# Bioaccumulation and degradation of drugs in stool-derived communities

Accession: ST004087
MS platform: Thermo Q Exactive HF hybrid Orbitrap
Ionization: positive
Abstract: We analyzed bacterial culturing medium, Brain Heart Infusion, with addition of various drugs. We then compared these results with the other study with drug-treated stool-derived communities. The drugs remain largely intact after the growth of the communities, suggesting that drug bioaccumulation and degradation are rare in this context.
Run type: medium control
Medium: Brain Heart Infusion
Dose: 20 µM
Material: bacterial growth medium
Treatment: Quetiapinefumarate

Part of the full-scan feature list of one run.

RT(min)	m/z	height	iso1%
1.75	340.187	3.8e5	-
1.76	230.144	4.0e6	-
1.76	435.082	2.0e6	-
1.76	104.070	1.2e6	-
1.76	195.161	1.1e6	-
1.76	261.145	1.1e6	-
1.76	213.991	7.2e5	-
1.76	70.066	5.1e5	-
1.76	116.071	3.9e6	-
1.76	363.050	1.9e6	-
1.76	81.017	1.4e6	-
1.76	255.018	1.3e6	-
1.76	136.048	1.2e6	-
1.76	186.124	9.8e5	-
1.76	100.087	8.2e5	-
1.77	440.109	1.4e6	-
1.77	127.087	1.2e6	-
1.77	327.050	1.0e6	-
1.77	413.240	5.6e5	-
1.78	292.129	1.3e6	-
1.79	89.042	3.4e6	-
1.79	102.092	3.2e6	-
1.79	106.069	2.8e6	-
1.79	312.192	2.6e6	-
1.79	116.144	2.5e6	-
1.79	216.086	2.0e6	-
1.79	60.081	1.7e6	-
1.79	170.129	8.0e5	-
1.80	158.027	1.2e6	-
1.80	97.969	9.9e5	-
1.80	181.988	9.3e5	-
1.80	148.114	7.8e5	-
1.80	104.405	3.7e6	-
1.80	103.811	3.6e6	20
1.80	203.129	5.5e5	-
1.81	207.207	4.6e6	-
1.81	188.128	3.7e6	-
1.81	104.407	2.1e6	-
1.81	103.808	2.0e6	-
1.82	81.034	2.8e6	-
1.82	60.081	1.9e6	-
1.82	123.092	5.3e5	-
1.82	259.079	4.9e5	-
1.83	112.087	8.8e5	-
1.83	201.087	7.9e5	-
1.83	289.012	5.4e5	-
1.84	247.119	8.9e5	-
1.84	247.108	6.3e5	-
1.84	212.103	6.0e5	-
1.84	251.176	1.6e6	-
1.84	187.087	7.0e5	-
1.84	252.179	5.4e5	-
1.85	72.081	4.3e6	-
1.85	190.107	2.4e6	-
1.85	285.160	1.4e6	-
1.85	156.102	1.1e6	-
1.85	384.174	9.5e5	-
1.85	103.131	9.3e5	-
1.85	139.123	6.3e5	-
1.85	186.981	5.5e5	-
1.85	147.113	4.6e5	-
1.85	235.144	4.4e5	-
1.85	206.103	4.2e5	-
1.85	272.161	4.2e5	-
1.85	254.186	4.0e5	-
1.85	270.095	3.5e5	-
1.86	85.076	4.7e6	-
1.86	214.119	2.6e6	15
1.86	180.102	1.9e6	-
1.86	208.181	1.2e6	-
1.86	311.106	6.1e5	-
1.86	202.123	5.7e5	-
1.86	212.092	5.6e5	-
1.86	510.293	4.9e5	-
1.86	129.066	4.4e5	-
1.86	247.144	4.1e5	-
1.86	246.145	4.0e5	-
1.86	224.012	3.7e5	-
1.86	90.055	3.1e6	-
1.86	747.371	2.7e6	50
1.86	186.076	2.6e6	-
1.86	390.176	8.7e5	-
1.86	272.128	8.0e5	-
1.86	170.092	5.8e5	-
1.86	128.082	5.3e5	-
1.86	181.097	5.3e5	-
1.86	313.212	4.9e5	-
1.86	384.188	4.3e5	-
1.86	199.108	4.2e5	-
1.87	230.102	4.8e6	10
1.87	197.129	3.9e6	14
1.87	158.093	1.8e6	-
1.87	469.266	7.8e5	-
1.87	487.276	7.3e5	-
1.87	243.145	5.5e5	-
1.87	267.171	5.3e5	-
1.87	413.240	5.0e5	-
1.87	98.072	4.2e5	-
1.87	225.123	4.1e5	-
1.87	248.113	3.9e5	-
1.88	153.102	4.4e6	-
1.88	151.075	2.2e6	-
1.88	168.102	1.6e6	-
1.88	182.081	9.5e5	-
1.88	354.166	4.9e5	-
1.88	198.113	4.2e5	-
1.88	769.353	4.1e5	-
1.88	261.124	9.1e5	-
1.88	104.071	5.7e5	-
1.88	521.224	3.8e5	-
1.89	90.055	4.2e6	-
1.89	378.239	1.1e6	19
1.89	293.113	1.1e6	-
1.89	86.060	9.4e5	-
1.89	126.055	6.5e5	-
1.89	220.108	5.8e5	-
1.89	331.198	4.3e5	-
1.89	244.202	4.3e5	-
1.89	215.103	3.8e5	-
1.90	269.186	3.7e6	19
1.90	505.230	2.8e6	24
1.90	176.092	1.3e6	-
1.90	264.113	1.1e6	-
1.90	489.308	8.8e5	37
1.90	329.043	7.7e5	-
1.90	310.213	7.6e5	-
1.90	127.087	6.4e5	-
1.90	219.113	6.0e5	-
1.90	307.144	5.3e5	-
1.90	372.225	5.2e5	-
1.90	325.187	4.7e5	-
1.90	328.187	4.6e5	-
1.90	651.371	4.5e5	57
1.90	624.246	4.4e5	-
1.90	175.119	3.4e5	-
1.90	503.254	3.4e5	-
1.90	542.283	1.5e6	25
1.90	275.103	1.1e6	16
1.90	568.298	1.0e6	38
1.90	155.082	9.1e5	-
1.90	455.323	8.8e5	-
1.90	271.144	8.8e5	-
1.90	586.382	8.4e5	34
1.90	398.240	8.2e5	-
1.90	416.323	8.2e5	-
1.90	305.150	7.5e5	-
1.90	399.224	7.5e5	-
1.90	347.197	6.9e5	-
1.90	382.184	6.7e5	-
1.90	590.284	5.8e5	-
1.90	144.102	5.5e5	-
1.90	136.076	3.7e5	-
1.90	326.171	3.6e5	-
1.90	316.187	3.5e5	-
1.91	324.064	1.1e6	-
1.91	520.240	7.1e5	-
1.91	274.176	6.6e5	-
1.91	110.060	6.4e5	-
1.91	324.129	6.0e5	-
1.91	224.128	5.3e5	-
1.91	265.118	4.8e5	-
1.91	180.113	4.0e5	-
1.92	125.071	2.7e6	-
1.92	232.154	2.3e6	12
1.92	507.282	2.2e6	30
1.92	120.081	2.2e6	11
1.92	324.203	1.9e6	15
1.92	169.257	1.7e6	-
1.92	237.160	1.5e6	15
1.92	479.212	1.3e6	24
1.92	270.145	1.0e6	-
1.92	501.271	9.2e5	-
1.92	113.071	8.2e5	-
1.92	511.149	8.0e5	-
1.92	66.116	7.7e5	-
1.92	211.108	6.8e5	-
1.92	140.107	5.8e5	-
1.92	372.213	5.0e5	-
1.92	84.126	4.9e5	-
1.92	261.145	4.7e5	-
1.92	312.130	4.7e5	-
1.92	251.101	4.7e5	-
1.92	370.070	4.7e5	-
1.92	103.055	4.6e5	-
1.92	431.265	4.3e5	-
1.92	84.045	4.3e5	-
1.92	239.150	3.9e5	-
1.92	365.182	4.5e6	17
1.92	153.041	2.3e6	-
1.92	68.130	8.7e5	-
1.92	266.186	7.1e5	-
1.92	188.139	5.4e5	-
1.92	248.140	5.1e5	-
1.92	406.197	5.1e5	-
1.92	196.145	4.8e5	-
1.92	554.213	4.6e5	-
1.92	133.072	3.7e5	-
1.93	473.276	4.5e6	26
1.93	222.171	4.3e6	10
1.93	138.091	3.9e6	11
